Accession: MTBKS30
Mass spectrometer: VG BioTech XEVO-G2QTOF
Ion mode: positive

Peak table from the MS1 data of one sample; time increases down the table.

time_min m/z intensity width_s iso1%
6.25 1082.615 2.3e2 4 -
6.26 185.150 2.0e2 2 -
6.26 149.932 1.6e2 2 -
6.26 1082.736 1.2e2 3 -
6.27 1082.444 1.6e2 1 -
6.27 149.128 1.3e2 2 -
6.27 675.230 3.8e2 2 -
6.27 674.188 1.6e2 2 -
6.27 1083.045 1.4e2 2 -
6.27 163.040 1.9e2 2 -
6.27 148.061 1.5e2 3 -
6.28 143.038 2.9e2 2 -
6.28 602.285 1.5e2 3 -
6.28 169.122 2.1e2 3 -
6.28 1082.881 1.6e2 1 -
6.28 182.962 1.4e2 5 -
6.28 156.990 1.4e2 5 -
6.29 102.033 1.3e2 2 -
6.30 184.985 2.5e2 2 -
6.30 709.379 1.5e2 1 -
6.30 111.521 2.5e2 3 -
6.30 295.227 2.4e2 3 -
6.30 90.505 2.2e2 7 -
6.31 163.039 2.3e2 4 -
6.31 149.929 1.4e2 2 -
6.31 190.954 1.6e2 5 -
6.32 423.291 2.6e2 3 -
6.32 169.976 2.7e2 1 -
6.32 1082.460 1.6e2 1 -
6.32 130.050 1.4e2 2 -
6.32 195.989 1.3e2 2 -
6.32 224.163 2.2e2 2 -
6.32 449.106 1.7e2 2 -
6.33 565.154 2.4e2 1 -
6.33 708.358 1.9e2 2 -
6.33 147.933 1.7e2 2 -
6.33 135.116 1.3e2 5 -
6.33 510.180 2.0e2 2 -
6.34 186.956 2.5e2 2 -
6.34 523.186 1.6e2 2 -
6.34 219.176 1.9e2 2 -
6.34 565.161 1.2e2 1 -
6.35 509.167 3.5e2 2 -
6.35 572.254 2.0e2 3 -
6.35 130.963 1.8e2 3 -
6.35 449.111 1.4e2 1 -
6.35 113.018 1.5e2 3 -
6.35 209.155 1.4e2 1 -
6.35 308.089 1.3e2 2 -
6.35 169.123 1.9e2 2 -
6.36 153.125 2.3e2 2 -
6.36 223.986 1.6e2 3 -
6.36 223.167 1.6e2 4 -
6.36 121.101 1.5e2 4 -
6.36 141.982 1.4e2 3 -
6.36 239.165 1.3e2 2 -
6.36 185.155 2.0e2 1 -
6.36 149.929 2.2e2 3 -
6.36 295.218 1.6e2 2 -
6.37 169.978 3.8e2 2 -
6.37 109.101 1.4e2 3 -
6.38 148.062 2.6e2 1 -
6.38 171.992 1.6e2 2 -
6.38 143.039 3.4e2 3 -
6.38 295.230 2.4e2 1 28
6.38 509.191 1.9e2 1 -
6.38 544.293 2.5e2 2 -
6.39 293.210 2.2e2 4 -
6.39 511.195 1.9e2 2 -
6.39 537.200 2.3e2 3 -
6.39 135.116 1.5e2 7 -
6.39 113.017 1.4e2 3 -
6.40 184.983 2.6e2 8 -
6.40 153.127 3.2e2 7 -
6.40 110.020 3.1e2 4 -
6.40 94.044 1.3e2 3 -
6.40 466.241 1.2e2 4 -
6.40 102.012 2.3e2 3 -
6.40 544.282 2.0e2 4 -
6.40 147.929 1.9e2 3 -
6.40 481.230 1.6e2 3 -
6.40 511.207 1.5e2 3 -
6.40 197.155 1.4e2 4 -
6.41 516.258 3.3e2 4 -
6.41 499.235 1.6e2 3 -
6.43 169.976 2.8e2 4 -
6.43 128.948 2.0e2 4 -
6.43 580.321 1.9e2 3 -
6.43 171.136 1.9e2 3 -
6.43 90.505 1.8e2 5 -
6.43 156.988 1.4e2 2 -
6.43 130.046 1.3e2 3 -
6.44 128.951 2.5e2 4 -
6.44 742.372 1.8e2 3 -
6.44 537.187 1.6e2 3 -
6.44 528.292 1.2e2 4 -
6.44 139.112 1.5e2 3 -
6.44 130.052 1.4e2 4 -
6.44 154.991 1.3e2 3 -
6.45 130.008 3.9e2 4 -
6.45 186.956 2.4e2 1 -
6.45 147.931 2.1e2 4 -
6.45 90.508 1.8e2 1 -
6.45 149.931 1.8e2 4 -
6.45 102.033 1.5e2 3 -
6.45 163.040 1.4e2 4 -
6.45 465.232 2.9e2 1 -
6.45 710.244 1.7e2 1 -
6.46 295.224 2.1e2 5 -
6.46 188.956 1.8e2 5 -
6.46 535.242 4.0e2 2 -
6.46 553.250 3.8e2 4 -
6.46 529.202 2.7e2 3 -
6.46 169.122 1.3e2 3 -
6.47 674.228 1.7e2 3 -
6.47 113.014 1.3e2 2 -
6.47 426.310 1.2e2 2 -
6.47 535.222 1.5e2 2 -
6.47 199.025 1.3e2 2 -
6.47 554.248 2.8e2 1 -
6.47 142.123 1.4e2 5 -
6.48 553.242 3.9e2 2 -
6.48 143.042 2.1e2 4 -
6.48 130.049 2.0e2 2 -
6.48 139.111 1.6e2 1 -
6.48 673.374 1.2e2 1 -
6.48 407.292 3.1e2 3 -
6.48 408.302 1.4e2 2 -
6.49 253.178 1.4e2 1 -
6.49 223.985 1.3e2 2 -
6.49 425.305 3.8e2 3 -
6.49 536.242 2.0e2 3 -
6.49 1082.472 1.4e2 2 -
6.49 535.234 3.0e2 2 29
6.50 709.360 2.5e2 3 -
6.50 156.992 1.3e2 4 -
6.50 691.384 2.3e2 4 -
6.50 407.308 1.8e2 3 -
6.50 127.040 1.6e2 2 -
6.50 148.060 1.3e2 4 -
6.51 110.020 3.4e2 2 -
6.51 90.506 1.8e2 4 -
6.51 190.959 1.5e2 1 -
6.51 110.016 1.4e2 2 -
6.52 130.964 2.3e2 1 -
6.52 112.518 1.8e2 3 -
6.52 426.305 1.5e2 4 -
6.52 153.126 2.6e2 3 -
6.52 111.522 1.9e2 2 -
6.52 295.224 1.8e2 3 -
6.53 491.221 2.3e2 2 -
6.53 184.983 1.9e2 2 -
6.53 156.989 1.4e2 2 -
6.53 182.988 1.2e2 2 -
6.53 163.037 2.2e2 6 -
6.53 199.989 1.5e2 2 -
6.53 470.298 1.3e2 3 -
6.54 225.147 1.4e2 3 -
6.54 154.989 1.4e2 2 -
6.54 188.959 1.4e2 3 -
6.54 171.138 1.2e2 4 -
6.55 171.146 1.7e2 3 -
6.55 184.985 3.3e2 4 -
6.56 565.211 2.6e2 3 -
6.56 130.006 2.7e2 2 -
6.56 130.966 2.3e2 4 -
6.56 102.010 1.4e2 2 -
6.57 186.955 2.1e2 2 -
6.58 182.985 1.4e2 2 -
6.58 185.155 1.3e2 2 -
6.58 148.063 1.2e2 4 -
6.58 225.151 1.3e2 7 -
6.58 139.111 1.6e2 4 -
6.58 91.502 1.3e2 1 -
6.59 156.991 1.9e2 3 -
6.59 295.226 1.6e2 4 -
6.59 171.143 1.5e2 4 -
6.61 90.504 2.3e2 4 -
6.61 171.989 1.2e2 3 -
6.62 491.223 1.3e2 1 -
6.62 183.137 1.2e2 6 -
6.63 509.189 2.8e2 1 -
6.63 528.240 2.4e2 5 -
6.63 556.255 2.0e2 3 -
6.63 199.171 1.5e2 4 -
6.64 509.175 2.0e2 3 -
6.64 529.182 1.8e2 2 -
6.64 333.089 3.0e2 2 67
6.65 169.977 3.0e2 7 -
6.65 295.231 2.1e2 3 -
6.65 169.120 1.5e2 1 -
6.66 565.142 2.9e2 2 -
6.66 535.236 2.7e2 2 -
6.66 148.060 1.9e2 5 -
6.66 495.190 1.8e2 3 -
6.67 836.423 2.6e2 2 -
6.67 185.156 1.4e2 2 -
6.67 171.137 1.3e2 4 -
6.67 153.129 1.3e2 5 -
6.68 535.227 2.8e2 1 29
